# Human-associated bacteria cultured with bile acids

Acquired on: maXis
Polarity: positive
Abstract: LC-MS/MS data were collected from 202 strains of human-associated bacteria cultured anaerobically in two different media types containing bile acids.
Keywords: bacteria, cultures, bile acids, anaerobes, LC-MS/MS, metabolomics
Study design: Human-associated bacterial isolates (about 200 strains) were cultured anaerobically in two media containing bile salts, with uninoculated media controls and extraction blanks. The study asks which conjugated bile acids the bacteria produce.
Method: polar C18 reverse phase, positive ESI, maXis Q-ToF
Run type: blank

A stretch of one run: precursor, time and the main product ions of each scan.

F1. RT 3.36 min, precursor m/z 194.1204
MZ	I(rel)
77.0417	0.09
81.9438	0.04
100.0750	0.08
105.0663	0.04
107.0491	0.30
108.0501	0.06
121.9459	0.03
123.0660	0.06
135.0435	1.00
136.0478	0.16
136.9453	0.05
140.9963	0.13
159.0919	0.09
159.9874	0.05
160.9229	0.04
168.9225	0.04
192.1227	0.07
194.1178	0.06

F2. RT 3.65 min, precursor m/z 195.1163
MZ	I(rel)
76.9301	0.06
77.0418	0.09
92.9041	0.10
100.0760	0.06
107.0477	0.63
107.0757	0.07
108.0511	0.06
118.0387	0.06
124.1138	0.06
126.9734	0.08
135.0204	0.10
135.0439	1.00
135.1151	0.06
136.0451	0.08
141.1417	0.09
154.0043	0.06
158.9293	0.05
168.0645	0.08
168.9062	0.06
176.0540	0.05
176.0825	0.06
193.1763	0.10

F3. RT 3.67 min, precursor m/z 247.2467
MZ	I(rel)
84.9619	0.38
85.1034	0.17
86.1038	0.15
88.0737	0.27
105.0720	0.15
106.0832	0.43
120.0772	0.15
153.0676	0.14
154.0751	0.12
160.9256	0.19
166.9474	0.18
176.9353	0.17
181.0078	0.21
186.0978	0.25
186.9520	0.18
194.8815	0.18
204.8995	0.16
212.9955	0.22
228.2310	1.00
229.2326	0.13
245.0648	0.21
247.2456	0.56

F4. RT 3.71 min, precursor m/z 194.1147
MZ	I(rel)
79.0552	0.07
80.9452	0.08
98.9840	0.08
99.0256	0.08
107.0476	0.64
109.0646	0.09
118.9325	0.07
123.0221	0.10
125.9890	0.06
130.8845	0.05
135.0419	1.00
136.0451	0.06
149.1095	0.09
175.0793	0.07
176.0729	0.09
176.8827	0.12

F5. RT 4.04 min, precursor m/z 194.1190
MZ	I(rel)
84.9596	0.09
98.0599	0.05
105.0715	0.12
107.0493	0.27
111.0251	0.08
135.0424	1.00
136.0466	0.11
141.0056	0.06
148.0056	0.06
158.9261	0.04
168.9281	0.04
169.9282	0.04
178.0040	0.06
192.1321	0.05

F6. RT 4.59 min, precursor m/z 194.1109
MZ	I(rel)
85.9356	0.05
95.0526	0.05
107.0499	0.29
130.9415	0.05
132.9247	0.05
135.0439	1.00
136.0419	0.13
138.0936	0.04
152.0969	0.08
179.0881	0.03
182.1222	0.07

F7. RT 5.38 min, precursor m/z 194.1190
MZ	I(rel)
77.0396	0.04
79.0565	0.08
85.0775	0.04
90.0452	0.05
90.9881	0.06
99.0285	0.04
107.0488	0.71
116.9997	0.05
117.9537	0.04
119.0840	0.05
129.9923	0.04
135.0435	1.00
136.0396	0.04
136.0489	0.05
137.1061	0.03
140.0854	0.06
155.9724	0.04

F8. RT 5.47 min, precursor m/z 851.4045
MZ	I(rel)
84.0826	0.11
86.0979	0.17
90.9783	0.12
128.9599	0.09
202.9807	0.11
223.9457	0.08
226.9500	0.12
304.9760	0.07
392.8322	0.08
437.1934	1.00
438.1904	0.20
446.9632	0.07
467.9051	0.08
479.0130	0.08
496.8326	0.09
518.8367	0.10
519.2993	0.10
531.8196	0.07
549.1765	0.08
684.3886	0.08
722.7089	0.10
748.7620	0.09

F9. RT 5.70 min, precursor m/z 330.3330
MZ	I(rel)
88.0734	0.87
155.9670	0.57
158.8837	0.36
158.9671	0.61
182.9192	0.46
194.1871	0.63
194.9368	0.41
199.0634	0.53
222.9052	0.51
222.9436	0.61
264.9869	0.54
295.7707	0.50
309.0966	0.36
312.3269	1.00
315.2586	0.46
328.3042	0.42

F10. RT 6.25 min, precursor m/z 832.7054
MZ	I(rel)
100.9491	0.05
124.9990	0.13
128.9498	0.04
158.9643	0.07
167.0872	0.06
184.0735	1.00
185.0763	0.08
216.1956	0.05
226.9514	0.10
264.2691	0.04
264.9328	0.06
298.8693	0.06
358.9876	0.06
405.0322	0.06
474.7595	0.06
496.9172	0.05
512.8618	0.05
649.4940	0.04
654.6131	0.08
735.8119	0.05
829.8846	0.05
832.7084	0.05

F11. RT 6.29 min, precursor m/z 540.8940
MZ	I(rel)
121.0252	0.10
169.0387	0.07
200.9538	1.00
203.0073	0.06
241.0552	0.07
247.2445	0.07
271.0849	0.14
311.2949	0.14
336.9260	0.05
391.1656	0.09

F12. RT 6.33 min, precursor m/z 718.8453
MZ	I(rel)
83.0855	0.05
109.1091	0.06
158.9622	0.06
162.9088	0.07
174.9433	0.06
184.0738	1.00
184.8948	0.05
186.0893	0.08
200.9484	0.14
226.9522	0.19
242.9437	0.08
294.9396	0.05
310.9287	0.11
360.8620	0.05
377.2492	0.06
378.9146	0.10
426.8211	0.05
446.8976	0.06
577.5184	0.29
578.5176	0.14
579.5551	0.05
678.0024	0.06
